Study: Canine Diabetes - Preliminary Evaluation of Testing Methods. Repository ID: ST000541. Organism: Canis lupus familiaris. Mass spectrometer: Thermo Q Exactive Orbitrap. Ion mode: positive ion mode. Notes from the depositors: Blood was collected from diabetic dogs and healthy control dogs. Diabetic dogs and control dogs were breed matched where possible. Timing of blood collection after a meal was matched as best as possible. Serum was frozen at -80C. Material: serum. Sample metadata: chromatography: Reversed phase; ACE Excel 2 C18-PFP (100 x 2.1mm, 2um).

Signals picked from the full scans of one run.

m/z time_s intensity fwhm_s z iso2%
121.063 44 1.8e5 1 - -
186.076 44 1.8e5 2 - -
139.111 44 3.9e5 3 - -
89.034 44 2.7e5 3 - -
144.065 44 1.1e6 3 - -
123.044 44 2.6e5 6 - -
290.075 44 2.5e5 1 - -
210.087 44 2.0e5 1 - -
158.167 44 1.8e5 1 - -
337.171 44 2.8e5 2 - -
263.072 44 2.4e5 2 - -
214.191 44 2.0e5 2 - -
174.019 44 6.1e5 2 - -
357.106 44 3.4e5 2 - -
265.022 44 2.5e5 5 - -
140.143 44 2.4e5 1 - -
186.054 44 2.1e5 2 - -
86.032 44 1.8e5 2 - -
390.104 45 7.9e5 1 - -
86.060 45 3.9e5 6 - -
129.066 45 2.4e5 3 - -
274.089 45 2.4e5 2 - -
266.110 45 1.9e5 1 - -
296.065 45 5.3e5 2 - -
252.107 45 4.6e5 2 - -
263.085 45 4.0e5 2 - -
332.144 45 2.7e5 2 - -
407.074 45 2.0e5 1 - -
244.128 45 1.7e5 1 - -
218.149 45 9.7e5 2 1 -
468.141 45 5.4e5 1 1 -
177.123 45 4.1e5 1 - -
446.159 45 2.3e5 1 - -
334.103 45 3.9e5 1 - -
240.131 45 2.0e5 2 - -
190.138 45 1.8e5 2 - -
205.154 45 9.2e5 2 1 -
263.111 45 7.7e5 2 - -
154.134 45 3.3e5 1 - -
312.121 45 2.8e5 1 - -
376.084 45 1.7e5 1 - -
220.105 46 4.5e5 2 - -
302.134 46 3.3e5 2 - -
210.967 46 2.5e5 2 - -
170.042 46 7.3e5 2 - -
252.134 46 1.7e5 1 - -
325.054 46 1.7e5 2 - -
214.058 46 1.1e6 2 1 7
83.022 46 9.6e5 4 - -
331.097 46 9.5e5 2 1 9
178.107 46 5.3e5 3 - -
102.066 46 3.3e5 3 - -
205.024 46 2.7e5 2 - -
309.128 46 7.7e5 3 1 -
363.130 46 6.5e5 1 1 -
144.992 46 3.1e5 3 - -
305.113 46 1.3e6 1 - -
210.016 46 1.1e6 2 1 5
156.042 46 1.0e6 1 - -
173.055 46 6.8e5 2 1 -
88.076 46 5.4e5 23 - -
373.179 46 5.0e5 2 1 -
358.207 46 4.0e5 1 - -
305.217 46 3.3e5 1 - -
201.983 46 3.0e5 3 - -
264.032 46 1.8e5 2 - -
306.212 47 9.9e5 1 - -
315.163 47 8.0e5 1 1 -
220.066 47 6.1e5 2 - -
74.023 47 5.9e5 3 - -
375.061 47 2.4e5 2 - -
100.075 47 2.3e5 6 - -
385.111 47 2.1e5 2 - -
177.099 47 4.4e5 2 - -
180.043 47 4.2e5 2 - -
341.148 47 3.5e5 2 - -
351.197 47 2.9e5 2 1 -
100.050 47 2.3e5 1 - -
70.065 47 2.3e5 2 - -
237.039 47 1.8e5 1 - -
113.071 47 5.8e5 2 - -
273.120 47 2.9e5 2 - -
75.026 47 2.3e5 2 - -
133.097 47 2.0e5 2 - -
255.948 47 1.8e5 1 - -
119.034 47 1.0e6 2 - -
75.044 47 8.3e5 2 - -
102.091 47 6.0e5 22 - -
172.956 47 2.9e5 2 - -
137.045 47 2.8e5 2 - -
91.039 47 2.3e5 2 - -
131.930 47 2.0e5 2 - -
296.047 47 2.8e5 1 - -
185.153 47 2.8e5 8 - -
163.071 47 2.3e5 2 - -
282.118 47 2.1e5 2 - -
182.950 47 1.7e5 1 - -
177.007 48 1.1e6 2 - -
143.106 48 6.7e5 59 - -
112.028 48 3.4e5 1 - -
100.029 48 3.0e5 3 - -
219.083 48 2.5e5 1 - -
289.045 48 2.2e5 1 - -
192.979 48 1.8e5 1 - -
104.528 48 1.8e5 2 - -
368.060 48 1.7e5 1 - -
100.050 48 1.2e6 2 - -
113.060 48 7.7e5 102 - -
352.243 48 6.2e5 2 - -
145.026 48 4.2e5 1 - -
95.523 48 2.4e5 1 - -
362.043 48 1.7e5 1 - -
156.064 48 1.7e5 2 - -
148.096 48 8.1e5 2 - -
137.527 48 5.9e5 2 - -
243.003 48 4.6e5 1 - -
168.043 48 3.6e5 2 - -
238.991 48 3.0e5 1 - -
204.097 48 2.4e5 2 - -
149.034 48 2.2e5 1 - -
160.964 48 1.9e5 1 - -
133.049 48 1.8e5 2 - -
128.521 48 1.1e6 2 - -
203.015 48 6.0e5 2 - -
248.947 48 2.9e5 1 - -
139.531 48 2.6e5 2 - -
113.032 48 7.4e5 2 - -
189.023 48 4.1e5 2 - -
178.024 48 3.8e5 1 - -
113.096 48 3.7e5 8 - -
148.038 48 3.4e5 1 - -
177.159 48 2.7e5 1 - -
227.060 48 2.6e5 1 - -
317.094 48 2.4e5 2 - -
131.056 48 7.5e5 2 - -
160.048 48 5.0e5 2 - -
260.058 49 1.1e6 2 2 -
407.071 49 3.8e5 2 - -
310.112 49 3.3e5 3 - -
218.149 49 2.5e5 2 - -
132.102 49 2.2e5 1 - -
271.068 49 1.7e5 2 - -
106.050 49 4.2e5 3 - -
132.113 49 3.2e5 1 - -
73.040 49 3.0e5 2 - -
226.056 49 3.0e5 2 - -
328.105 49 2.2e5 2 - -
397.041 49 2.1e5 1 - -
98.060 49 1.9e5 5 - -
190.118 49 1.7e5 1 - -
161.092 49 6.0e5 2 - -
237.107 49 4.4e5 2 - -
383.062 49 3.9e5 1 - -
225.107 49 3.9e5 2 - -
377.038 49 3.2e5 2 - -
338.155 49 2.6e5 1 - -
173.092 49 2.3e5 1 - -
160.096 49 2.2e5 2 - -
309.060 49 2.1e5 2 - -
252.067 49 2.1e5 1 - -
147.036 49 1.9e5 1 - -
361.064 49 1.8e5 2 - -
173.042 49 5.3e5 3 - -
229.070 49 4.7e5 2 - -
105.104 49 4.6e5 2 - -
111.055 49 4.0e5 3 - -
113.023 49 3.3e5 4 - -
258.094 49 3.1e5 2 - -
329.143 49 3.0e5 2 - -
188.091 49 2.5e5 2 - -
176.060 49 2.5e5 2 - -
222.096 49 2.4e5 2 - -
105.067 49 2.2e5 2 - -
162.112 49 1.8e5 2 - -
255.045 49 1.7e5 1 - -
367.083 49 1.7e5 1 - -
147.065 49 1.1e6 3 - -
152.047 49 7.7e5 4 - -
184.063 49 6.0e5 2 - -
103.039 49 5.7e5 3 - -
214.065 49 5.0e5 2 - -
83.049 49 4.6e5 2 - -
271.056 49 4.4e5 1 - -
213.567 49 4.3e5 2 - -
193.054 49 3.3e5 2 - -
224.112 49 2.8e5 2 - -
191.102 50 1.1e6 2 - -
87.044 50 8.9e5 4 - -
146.081 50 8.5e5 2 - -
204.562 50 8.1e5 2 - -
177.086 50 6.7e5 2 - -
125.060 50 3.8e5 17 - -
419.038 50 3.5e5 2 - -
148.043 50 2.8e5 1 - -
348.116 50 2.8e5 2 - -
259.075 50 2.7e5 1 - -
254.971 50 2.6e5 3 - -
373.059 50 2.5e5 2 - -
272.134 50 2.4e5 2 - -
429.067 50 2.0e5 1 - -
413.096 50 1.2e6 2 1 -
122.528 50 1.0e6 3 - -
134.044 50 7.2e5 2 - -
353.101 50 4.0e5 2 - -
243.182 50 3.5e5 2 - -
373.107 50 3.4e5 2 - -
193.035 50 2.9e5 2 - -
263.992 50 2.9e5 2 - -
268.079 50 2.2e5 1 - -
136.043 50 1.7e5 1 - -
382.054 50 4.7e5 2 - -
141.036 50 3.8e5 3 - -
123.544 50 2.4e5 1 - -
246.180 50 2.4e5 1 - -
273.071 50 2.3e5 1 - -
152.544 50 2.0e5 1 - -
155.028 50 1.8e5 1 - -
250.567 50 1.7e5 1 - -
265.000 50 1.2e6 3 - -
275.134 50 8.0e5 2 - -
127.075 50 7.5e5 89 - -
114.055 50 4.9e5 11 - -
151.027 50 3.8e5 3 - -
143.543 50 3.8e5 3 - -
74.071 50 3.7e5 2 - -
262.102 50 2.1e5 1 - -
137.080 50 3.8e5 2 - -
156.026 50 2.4e5 2 - -
235.038 50 2.1e5 2 - -
204.029 51 9.7e5 2 - -
205.081 51 7.1e5 3 - -
132.035 51 4.1e5 6 - -
139.519 51 2.5e5 3 - -
364.090 51 2.2e5 1 - -
206.112 51 1.8e5 3 - -
133.049 51 2.9e5 4 - -
154.026 51 3.7e5 2 - -
111.020 51 2.5e5 2 - -
211.043 51 8.4e5 2 - -
192.575 51 8.2e5 1 - -
160.034 51 8.0e5 2 - -
109.101 51 3.8e5 28 - -
84.960 51 3.8e5 2 - -
251.110 51 2.3e5 1 - -
134.027 51 7.1e5 2 - -
141.091 51 6.0e5 99 - -
257.073 51 5.8e5 2 - -
200.023 51 5.7e5 2 - -
227.113 51 4.6e5 1 - -
384.143 51 4.2e5 2 - -
134.032 51 2.8e5 1 - -
196.042 51 2.6e5 2 - -
215.995 51 2.5e5 2 - -
199.169 51 2.3e5 18 - -
114.091 51 2.2e5 9 - -
315.086 51 1.8e5 2 - -
240.108 51 4.3e5 1 - -
123.044 51 3.2e5 17 - -
151.039 51 2.5e5 2 - -
365.104 51 2.3e5 1 - -
209.128 51 1.9e5 1 - -
145.060 52 3.3e5 2 - -
198.025 52 3.2e5 2 - -
151.047 52 7.8e5 2 - -
103.050 52 3.7e5 4 - -
195.087 52 2.2e5 2 - -
153.127 52 2.0e5 14 - -
159.063 52 1.8e5 2 - -
167.106 52 1.8e5 4 - -
259.139 52 1.7e5 1 - -
244.092 52 1.7e5 1 - -
161.092 52 1.0e6 2 - -
217.154 52 6.5e5 2 - -
127.112 52 4.1e5 48 - -
188.102 52 3.3e5 3 - -
199.063 52 2.7e5 2 - -
226.118 52 2.0e5 2 - -
122.060 52 1.8e5 4 - -
172.956 52 4.6e5 10 - -
149.940 52 2.9e5 14 - -
170.078 52 2.4e5 2 - -
99.080 52 2.3e5 15 - -
260.171 52 2.0e5 2 - -
185.117 52 1.8e5 78 - -
81.070 52 1.6e5 16 - -
249.155 53 9.1e5 1 1 -
172.071 53 2.4e5 2 - -
72.081 53 2.3e5 2 - -
139.531 53 2.3e5 3 - -
110.008 53 1.7e5 3 - -
278.080 53 4.6e5 2 - -
100.029 53 3.2e5 14 - -
223.165 53 2.0e5 1 - -
187.071 53 1.9e5 2 - -
189.086 53 9.0e5 2 1 -
286.114 53 2.8e5 2 - -
175.071 53 2.5e5 2 - -
263.145 53 1.8e5 1 - -
70.013 53 7.4e5 2 - -
264.118 53 7.2e5 2 1 -
181.154 53 5.0e5 1 - -
107.587 53 3.2e5 2 - -
144.992 53 2.7e5 14 - -
207.145 53 2.5e5 2 - -
246.108 53 1.9e5 2 - -
130.590 53 1.8e5 2 - -
133.074 53 9.5e5 2 - -
183.076 53 6.4e5 2 1 9
231.144 53 6.2e5 2 - -
154.058 53 6.1e5 2 - -
138.079 53 4.9e5 2 - -
205.118 53 3.0e5 2 - -
130.008 53 2.9e5 18 - -
88.039 53 2.8e5 12 - -
88.521 53 1.8e5 4 - -
152.037 54 1.0e6 2 - -
98.057 54 3.2e5 2 - -
190.037 54 2.9e5 2 - -
104.034 54 2.7e5 3 - -
207.170 54 9.5e5 2 - -
119.045 54 2.1e5 2 - -
155.106 54 3.8e5 24 - -
123.117 54 2.1e5 15 - -
157.536 54 1.9e5 2 - -
268.165 54 3.8e5 2 - -
245.135 54 3.2e5 2 - -
131.081 54 2.9e5 2 - -
85.065 54 2.6e5 15 - -
130.086 55 7.5e5 3 - -
154.084 55 1.9e5 2 - -
124.039 55 1.8e5 4 - -
245.160 55 6.8e5 2 - -
152.022 55 4.8e5 2 - -
198.018 55 4.8e5 2 - -
86.071 55 4.5e5 2 - -
90.091 55 3.4e5 2 - -
160.071 55 2.2e5 2 - -
253.126 55 1.8e5 2 - -
128.521 55 5.0e5 2 - -
143.056 55 3.9e5 2 - -
243.144 55 3.5e5 2 - -
137.526 55 2.5e5 2 - -
152.584 55 2.3e5 3 - -
116.082 55 1.7e5 1 - -
127.086 55 1.6e5 3 - -
173.092 55 7.1e5 3 - -
211.043 55 5.4e5 3 - -
212.100 55 2.6e5 2 - -
138.055 55 1.0e6 2 - -
117.055 55 8.2e5 20 - -
142.024 55 8.1e5 2 - -
206.088 55 5.7e5 2 - -
136.507 55 2.4e5 1 - -
203.149 55 2.2e5 1 - -
298.175 55 1.8e5 1 - -
171.051 56 1.1e6 2 - -
293.206 56 4.7e5 2 - -
143.526 56 4.3e5 2 - -
123.594 56 2.7e5 3 - -
191.102 56 2.5e5 2 - -
158.961 56 9.9e5 19 - -
171.138 56 4.5e5 54 - -
100.039 56 3.7e5 11 - -
217.154 56 2.7e5 2 - -
186.087 56 2.2e5 3 - -
185.023 56 2.0e5 11 - -
95.085 56 1.9e5 14 - -
140.029 56 1.7e5 2 - -
200.995 56 3.4e5 11 - -
161.899 56 2.9e5 2 - -
108.536 56 2.9e5 8 - -
82.026 56 2.8e5 14 - -
297.152 56 2.6e5 2 - -
279.191 56 4.3e5 3 - -
161.894 56 3.4e5 1 - -
186.956 56 3.1e5 15 - -
98.512 56 2.6e5 14 - -
146.081 56 9.0e5 3 1 -
205.081 56 7.0e5 2 - -
135.945 56 3.2e5 16 - -
176.971 56 2.6e5 14 - -
155.070 56 2.3e5 13 - -
162.327 56 3.9e5 2 - -
115.050 56 3.9e5 3 - -
97.076 56 3.3e5 2 - -
177.979 56 2.6e5 9 - -
70.013 57 9.1e5 13 - -
139.963 57 4.1e5 298 - -
111.039 57 2.8e5 11 - -
223.988 57 2.1e5 11 - -
168.032 57 5.6e5 2 - -
100.033 57 2.9e5 10 - -
126.022 57 2.3e5 3 - -
128.019 57 4.4e5 15 1 -
70.065 57 2.4e5 1 - -
132.065 57 8.2e5 2 - -
90.055 57 7.8e5 5 - -
197.089 57 7.1e5 2 - -
158.003 57 4.2e5 18 - -
196.063 57 3.9e5 2 - -
